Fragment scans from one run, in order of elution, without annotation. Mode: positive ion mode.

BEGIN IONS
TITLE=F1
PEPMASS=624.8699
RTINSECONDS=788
226.9492 100
216.9190 59
621.4357 29
622.4120 20
345.2015 18
122.0973 18
434.8991 18
158.9630 17
195.1003 13
602.8192 13
198.1116 12
556.9031 12
562.8417 12
621.4725 12
284.9052 12
557.4669 12
191.0267 11
508.5400 11
END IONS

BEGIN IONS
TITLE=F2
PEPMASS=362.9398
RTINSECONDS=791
158.9614 100
90.9742 72
226.9453 26
166.0846 19
345.2061 17
225.0702 16
179.9656 16
183.8365 16
361.2214 16
266.1398 15
361.2946 15
174.0947 15
306.2169 14
268.1242 14
163.0691 14
275.1554 13
179.1042 13
345.1617 12
END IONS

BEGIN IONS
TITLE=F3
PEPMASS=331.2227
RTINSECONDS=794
189.9019 100
122.1026 94
184.8886 94
197.8946 92
165.0072 89
106.0292 85
240.2675 83
137.0125 81
118.0893 79
162.1308 75
157.9886 70
226.8965 70
260.1936 68
134.0189 66
189.0444 66
107.0832 62
218.8576 62
218.8885 58
END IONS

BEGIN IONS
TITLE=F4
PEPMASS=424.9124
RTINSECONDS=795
220.9345 100
214.9159 64
198.9373 46
288.9202 44
232.9241 43
380.8907 40
345.8882 40
250.9377 38
362.8801 36
407.2048 36
140.1473 34
344.8831 33
149.1153 32
403.7420 32
158.9179 30
197.8440 30
360.3621 30
422.1997 30
END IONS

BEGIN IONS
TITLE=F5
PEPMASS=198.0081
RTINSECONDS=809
156.9557 100
138.9496 57
116.9781 48
122.9501 45
84.9618 43
119.9023 40
116.8360 38
186.9295 35
187.0792 35
139.9543 34
156.0532 34
160.9065 34
174.9649 34
176.9763 34
128.0478 33
140.9568 33
154.9314 33
153.0395 31
END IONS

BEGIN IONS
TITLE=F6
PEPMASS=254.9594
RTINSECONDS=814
198.9292 100
254.9582 61
123.0767 45
216.9259 39
133.0759 38
133.9130 38
173.9302 38
198.0739 38
197.9255 37
185.9016 36
234.9538 34
236.9319 34
201.9217 32
142.9679 31
158.9257 31
177.9217 30
169.0768 29
173.0886 28
END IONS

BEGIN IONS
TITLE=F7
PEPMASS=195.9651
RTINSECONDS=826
156.9593 100
138.9604 54
136.9194 40
116.9766 31
120.9502 26
172.9420 26
131.9465 24
172.8845 24
128.9842 24
138.9529 22
174.9750 20
89.9535 9
END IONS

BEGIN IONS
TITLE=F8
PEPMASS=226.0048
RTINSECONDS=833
184.9690 100
156.9698 58
191.9374 42
120.9553 42
174.9835 42
112.9196 37
90.9474 33
156.9125 33
121.9555 32
130.9471 32
118.9405 31
120.0791 31
140.9606 31
132.9430 30
186.9325 30
127.8949 29
166.9667 29
128.9324 28
END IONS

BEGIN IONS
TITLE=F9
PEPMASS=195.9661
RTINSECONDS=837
138.9612 100
174.9709 75
156.9613 56
134.9512 31
174.8945 31
132.9678 28
120.9489 26
157.9633 20
152.9481 16
138.0603 10
END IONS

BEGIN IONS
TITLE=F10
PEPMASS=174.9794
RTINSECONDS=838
138.9518 100
90.9472 30
156.9609 30
114.9546 27
157.9609 26
110.0716 23
115.9576 21
153.9073 20
94.0385 18
139.9636 16
108.8970 4
END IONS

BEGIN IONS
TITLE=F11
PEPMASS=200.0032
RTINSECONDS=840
138.9534 100
174.9734 69
102.9469 57
140.9559 55
120.9531 54
175.9685 52
123.9637 43
194.9934 39
106.9929 35
156.9650 34
148.9599 31
87.9356 31
193.0001 29
176.9751 29
141.9605 27
134.9422 27
116.9759 25
157.9586 25
END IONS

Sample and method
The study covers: Acropora, Porites
MS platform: maXis
Run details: method: maXis qTOF positive mode; transect sample: B; material: coral or algae tissue disc; setting: Vostok island; extract: 70% methanol
Dataset: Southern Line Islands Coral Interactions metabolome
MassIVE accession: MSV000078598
